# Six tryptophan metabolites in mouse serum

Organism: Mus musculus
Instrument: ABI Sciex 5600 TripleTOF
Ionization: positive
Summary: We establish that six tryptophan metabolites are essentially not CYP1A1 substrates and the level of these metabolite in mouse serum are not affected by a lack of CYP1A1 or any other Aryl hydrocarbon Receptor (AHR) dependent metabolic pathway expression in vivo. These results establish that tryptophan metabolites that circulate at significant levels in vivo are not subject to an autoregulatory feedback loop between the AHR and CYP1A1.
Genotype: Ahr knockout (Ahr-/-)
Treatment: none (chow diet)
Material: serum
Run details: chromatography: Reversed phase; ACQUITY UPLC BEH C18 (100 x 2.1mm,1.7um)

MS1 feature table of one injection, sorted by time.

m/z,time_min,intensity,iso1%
156.965,6.78,1.2e2,-
509.822,6.78,1.0e2,-
207.101,6.78,7.9e1,-
263.087,6.82,1.0e3,-
622.218,6.82,2.3e2,-
671.876,6.82,1.2e2,-
933.526,6.87,3.3e2,-
881.549,6.87,3.2e2,-
565.354,6.87,2.2e2,-
657.875,6.87,1.5e2,-
728.415,6.87,8.8e1,-
285.132,6.91,1.3e3,-
245.139,6.91,3.6e2,-
153.091,6.91,2.4e2,-
251.126,6.91,1.8e2,-
832.494,6.95,3.3e2,-
587.340,6.95,2.5e2,75
719.414,6.95,2.4e2,-
943.565,6.95,2.0e2,-
735.417,6.95,1.7e2,-
125.096,6.95,1.2e2,-
108.080,6.95,7.9e1,-
183.101,6.99,7.5e2,-
416.286,6.99,6.4e2,-
399.260,6.99,5.8e2,-
642.872,6.99,4.2e2,66
137.096,6.99,3.5e2,-
209.078,6.99,3.2e2,-
774.944,6.99,2.9e2,96
245.076,6.99,2.8e2,-
817.474,6.99,2.5e2,-
259.154,6.99,2.5e2,-
392.285,6.99,2.3e2,-
309.132,6.99,2.2e2,-
217.106,6.99,2.0e2,-
151.075,6.99,1.7e2,-
895.532,6.99,1.6e2,-
849.463,6.99,1.6e2,-
279.096,6.99,1.3e2,-
158.961,7.04,1.0e3,-
830.977,7.04,2.8e2,101
894.009,7.04,2.2e2,-
821.878,7.04,1.7e2,-
126.962,7.04,1.2e2,-
114.970,7.04,1.1e2,-
53.844,7.04,8.1e1,-
435.220,7.08,6.9e2,-
698.405,7.08,3.3e2,89
225.111,7.08,1.7e2,-
143.958,7.08,1.2e2,-
60.044,7.08,1.1e2,-
55.934,7.08,1.0e2,-
205.085,7.08,9.4e1,-
478.185,7.12,2.9e2,-
155.106,7.12,1.7e2,-
713.411,7.12,1.6e2,77
83.997,7.12,1.5e2,-
538.812,7.12,1.5e2,-
384.311,7.12,1.4e2,-
173.079,7.12,1.3e2,-
115.963,7.12,1.0e2,-
227.127,7.17,3.3e2,-
335.023,7.17,3.0e2,-
361.184,7.17,2.6e2,-
650.382,7.17,2.6e2,-
753.942,7.17,2.5e2,121
55.009,7.17,1.6e2,-
119.086,7.17,1.4e2,-
594.345,7.21,3.4e2,52
997.591,7.21,2.0e2,-
163.076,7.21,1.5e2,-
249.184,7.21,1.2e2,-
769.439,7.21,1.2e2,-
156.965,7.21,8.7e1,-
460.313,7.25,5.6e2,-
443.286,7.25,4.4e2,-
809.473,7.25,2.7e2,124
656.073,7.25,1.3e2,-
273.168,7.30,5.7e2,-
705.413,7.30,3.2e2,41
649.880,7.30,2.6e2,-
760.955,7.30,2.4e2,-
229.143,7.30,2.0e2,-
693.096,7.30,2.0e2,-
194.118,7.30,1.9e2,-
193.084,7.30,1.6e2,-
929.536,7.30,9.0e1,-
301.119,7.34,7.9e2,-
479.246,7.34,5.3e2,-
369.249,7.34,3.7e2,-
865.008,7.34,3.5e2,96
977.084,7.34,3.1e2,-
880.009,7.34,2.8e2,106
943.546,7.34,2.5e2,-
824.474,7.34,2.2e2,88
389.215,7.34,1.9e2,-
257.144,7.34,1.5e2,-
920.549,7.38,3.3e2,-
386.276,7.38,1.9e2,-
599.375,7.38,1.2e2,-
321.131,7.43,1.3e3,-
705.914,7.43,2.4e2,-
872.518,7.47,6.8e2,-
405.210,7.47,6.2e2,-
288.057,7.47,5.9e2,-
976.579,7.47,4.5e2,-
53.013,7.47,4.1e2,-
760.947,7.47,4.0e2,100
863.165,7.47,3.8e2,-
124.086,7.47,1.3e2,-
937.550,7.51,6.2e2,-
872.027,7.51,3.6e2,-
928.550,7.51,3.1e2,-
271.154,7.56,1.3e3,-
157.086,7.56,7.9e2,-
199.095,7.56,2.6e2,-
991.078,7.60,3.9e2,-
269.136,7.64,8.8e2,-
197.117,7.64,8.7e2,-
928.050,7.64,4.5e2,-
523.272,7.64,4.5e2,-
413.273,7.69,6.1e2,-
983.077,7.69,3.7e2,80
239.128,7.69,2.9e2,-
89.939,7.69,1.6e2,-
255.159,7.73,1.3e3,-
816.477,7.73,4.3e2,-
991.587,7.73,3.1e2,-
430.301,7.73,3.0e2,-
997.592,7.73,2.5e2,-
351.154,7.73,2.1e2,-
449.235,7.77,3.9e2,-
990.579,7.77,2.9e2,-
955.566,7.77,2.7e2,-
821.511,7.77,2.4e2,-
140.068,7.77,2.2e2,-
821.372,7.77,2.1e2,-
936.823,7.77,2.1e2,-
241.141,7.81,5.6e2,-
496.274,7.86,2.6e2,-
954.555,7.86,2.6e2,-
885.858,7.86,2.1e2,-
195.911,7.86,1.3e2,-
112.955,7.90,6.2e2,-
361.222,7.90,4.9e2,-
905.559,7.90,3.2e2,-
190.933,7.90,3.0e2,-
257.136,7.90,2.7e2,-
236.168,7.90,2.6e2,-
922.538,7.90,2.1e2,-
392.289,7.90,1.9e2,-
948.571,7.90,1.7e2,-
128.950,7.90,1.5e2,-
922.888,7.94,1.6e2,-
597.345,7.99,6.6e2,-
259.154,7.99,2.5e2,-
310.167,8.03,2.4e2,-
223.095,8.03,2.3e2,-
959.573,8.03,2.2e2,-
975.583,8.03,1.8e2,-
927.554,8.03,1.7e2,-
908.558,8.03,9.6e1,-
524.266,8.07,1.1e3,26
546.246,8.07,2.6e2,-
448.252,8.07,1.7e2,-
981.597,8.07,1.2e2,-
186.221,8.12,4.1e2,-
493.261,8.12,2.2e2,-
953.587,8.12,1.3e2,-
953.346,8.16,3.2e2,-
907.546,8.16,2.4e2,-
960.583,8.16,2.4e2,-
985.211,8.16,2.2e2,-
996.929,8.16,1.9e2,-
970.387,8.16,1.5e2,-
887.309,8.16,1.5e2,-
979.567,8.16,1.4e2,-
341.157,8.16,1.3e2,-
523.309,8.20,1.2e3,22
532.293,8.20,5.3e2,-
641.372,8.20,4.5e2,-
405.246,8.20,4.0e2,-
332.181,8.20,3.0e2,-
518.352,8.20,2.5e2,-
367.022,8.20,2.3e2,-
330.228,8.20,2.1e2,-
976.398,8.20,8.5e1,-
267.120,8.25,1.2e3,12
195.099,8.25,9.0e2,-
311.147,8.25,7.5e2,-
271.154,8.25,3.7e2,-
227.128,8.25,3.6e2,-
109.101,8.25,3.2e2,-
155.106,8.25,2.5e2,-
245.138,8.25,2.4e2,-
501.326,8.25,2.1e2,-
55.008,8.25,1.6e2,-
351.018,8.25,1.5e2,-
197.117,8.29,1.3e3,-
416.997,8.29,1.6e2,-
68.993,8.29,1.2e2,-
327.178,8.33,7.8e2,-
537.287,8.33,1.8e2,-
202.217,8.38,5.2e2,-
158.961,8.42,9.9e2,21
194.118,8.42,1.2e2,-
309.206,8.42,1.2e2,-
567.335,8.46,1.3e3,34
249.109,8.46,1.0e3,-
545.353,8.46,4.0e2,-
685.397,8.46,3.9e2,-
444.316,8.46,2.8e2,-
96.960,8.46,2.7e2,-
359.207,8.46,2.4e2,-
117.934,8.46,2.3e2,-
413.266,8.46,1.6e2,-
55.934,8.46,1.3e2,-
108.081,8.46,1.0e2,-
130.966,8.51,6.8e2,-
373.185,8.51,3.9e2,-
581.312,8.51,3.6e2,-
460.249,8.51,2.2e2,-
186.956,8.51,1.6e2,-
98.961,8.51,1.4e2,-
239.090,8.51,1.3e2,-
249.184,8.51,1.1e2,-
321.136,8.51,1.0e2,-
114.970,8.51,8.9e1,-
84.995,8.51,7.3e1,-
478.262,8.55,9.2e2,-
449.272,8.55,6.8e2,41
335.125,8.55,4.4e2,-
141.958,8.55,2.3e2,-
143.958,8.55,1.5e2,-
53.844,8.55,1.1e2,-
315.132,8.59,3.7e2,-
317.175,8.63,2.0e2,-
318.076,8.63,1.8e2,-
368.055,8.63,1.7e2,-
346.095,8.63,1.7e2,-
553.231,8.68,1.2e3,-
228.423,8.68,1.2e3,-
331.210,8.68,9.3e2,-
266.128,8.68,8.9e2,-
611.362,8.68,8.7e2,33
143.105,8.68,8.5e2,-
318.653,8.68,7.9e2,-
153.090,8.68,7.6e2,-
512.269,8.68,5.7e2,-
831.354,8.68,5.0e2,-
298.072,8.68,4.8e2,-
821.365,8.68,4.4e2,-
626.151,8.68,4.4e2,-
215.059,8.68,4.2e2,-
264.180,8.68,4.2e2,-
299.139,8.68,4.1e2,-
107.085,8.68,3.9e2,-
571.201,8.68,3.5e2,-
319.741,8.68,2.8e2,-
97.100,8.68,2.5e2,-
193.121,8.68,1.5e2,-
268.288,8.72,1.3e3,-
528.201,8.72,9.0e2,-
253.142,8.72,8.4e2,-
273.902,8.72,7.8e2,-
590.177,8.72,6.8e2,-
576.254,8.72,6.4e2,-
233.541,8.72,5.3e2,-
479.265,8.72,5.2e2,-
480.275,8.72,4.9e2,-
303.111,8.72,4.1e2,-
211.094,8.72,3.6e2,-
61.039,8.72,2.3e2,-
161.096,8.72,2.2e2,-
376.118,8.72,2.1e2,-
493.297,8.76,8.2e2,-
223.130,8.76,1.6e2,-
72.937,8.76,1.5e2,-
151.112,8.76,1.2e2,-
305.069,8.81,4.7e2,-
336.042,8.81,1.4e2,-
655.386,8.85,9.1e2,-
273.170,8.85,7.1e2,-
293.135,8.85,5.1e2,-
237.108,8.85,3.0e2,-
297.172,8.85,2.8e2,-
294.137,8.85,2.2e2,-
181.121,8.85,1.2e2,-
235.132,8.85,8.3e1,-
570.340,8.89,6.0e2,25
217.105,8.89,4.2e2,-
339.189,8.89,3.9e2,-
195.099,8.89,3.7e2,-
126.961,8.89,1.8e2,-
912.479,8.94,4.8e2,-
255.122,8.94,1.8e2,-
515.341,8.94,1.5e2,-
254.144,8.94,1.1e2,-
537.323,8.98,1.1e3,-
209.116,8.98,8.4e2,-
699.414,8.98,4.2e2,-
579.311,8.98,4.1e2,-
361.202,8.98,3.0e2,62
417.167,8.98,2.9e2,-
299.140,8.98,2.4e2,-
532.368,8.98,1.7e2,-
309.202,8.98,1.6e2,-
56.011,8.98,1.6e2,-
163.075,8.98,1.2e2,-
71.929,8.98,1.1e2,-
143.958,8.98,1.1e2,-
108.079,8.98,8.8e1,-
275.162,8.98,8.5e1,-
119.085,8.98,7.8e1,-
114.971,8.98,5.5e1,-
355.136,9.02,1.0e3,-
255.157,9.02,4.1e2,-
355.173,9.02,3.1e2,-
311.147,9.02,2.7e2,-
512.265,9.02,2.1e2,-
215.128,9.02,1.6e2,-
285.170,9.02,1.6e2,-
191.105,9.02,1.5e2,-
316.214,9.02,1.2e2,-
159.962,9.02,1.2e2,-
393.294,9.02,1.2e2,-
156.967,9.02,1.1e2,-
98.961,9.02,1.1e2,-
110.961,9.02,9.1e1,-
407.280,9.11,1.2e3,-
84.994,9.11,8.2e1,-
581.350,9.15,9.3e2,20
529.316,9.15,2.1e2,-
551.304,9.15,2.0e2,-
576.396,9.15,1.8e2,-
126.964,9.15,1.8e2,-
491.283,9.15,1.6e2,-
279.159,9.15,1.4e2,-
559.368,9.15,1.3e2,-
268.101,9.15,1.3e2,-
283.115,9.20,5.6e2,-
383.214,9.20,4.3e2,-
139.112,9.20,2.8e2,-
281.136,9.24,1.0e3,-
241.143,9.24,2.1e2,-
361.235,9.24,8.8e1,-
277.142,9.28,3.2e2,-
613.246,9.28,3.2e2,-
532.293,9.28,2.4e2,-
297.167,9.28,2.3e2,-
595.330,9.28,1.2e2,-
625.377,9.33,7.9e2,33
854.219,9.33,6.9e2,-
854.094,9.33,5.9e2,-
276.606,9.33,5.8e2,-
975.965,9.33,5.0e2,-
853.966,9.33,4.7e2,-
285.614,9.33,4.5e2,-
853.842,9.33,4.1e2,-
281.173,9.33,4.1e2,-
282.140,9.33,3.9e2,-
478.757,9.33,3.2e2,-
976.250,9.33,2.6e2,-
277.610,9.33,2.6e2,-
259.616,9.33,2.3e2,-
519.227,9.33,1.7e2,-
447.272,9.37,1.0e3,-
327.140,9.37,4.7e2,-
442.315,9.37,4.5e2,-
285.110,9.37,4.2e2,-
918.380,9.37,3.4e2,-
829.400,9.37,2.0e2,-
313.143,9.37,1.9e2,-
358.202,9.37,1.7e2,-
535.271,9.41,8.1e2,64
325.162,9.41,4.4e2,-
450.271,9.41,4.3e2,-
803.410,9.41,3.6e2,95
520.269,9.41,3.5e2,-
565.241,9.41,3.5e2,-
524.742,9.41,3.1e2,-
645.261,9.41,2.7e2,-
561.354,9.41,2.4e2,-
794.415,9.41,2.3e2,-
545.015,9.41,2.3e2,-
307.127,9.46,1.2e3,34
276.105,9.46,1.1e3,-
353.248,9.46,1.1e3,-
553.746,9.46,1.1e3,50
795.927,9.46,1.1e3,92
784.936,9.46,1.0e3,131
306.127,9.46,9.9e2,-
811.391,9.46,9.3e2,101
801.908,9.46,9.1e2,-
298.140,9.46,8.7e2,39
369.189,9.46,8.7e2,-
773.945,9.46,8.2e2,-
277.625,9.46,7.7e2,42
267.099,9.46,7.7e2,48
519.298,9.46,7.5e2,-
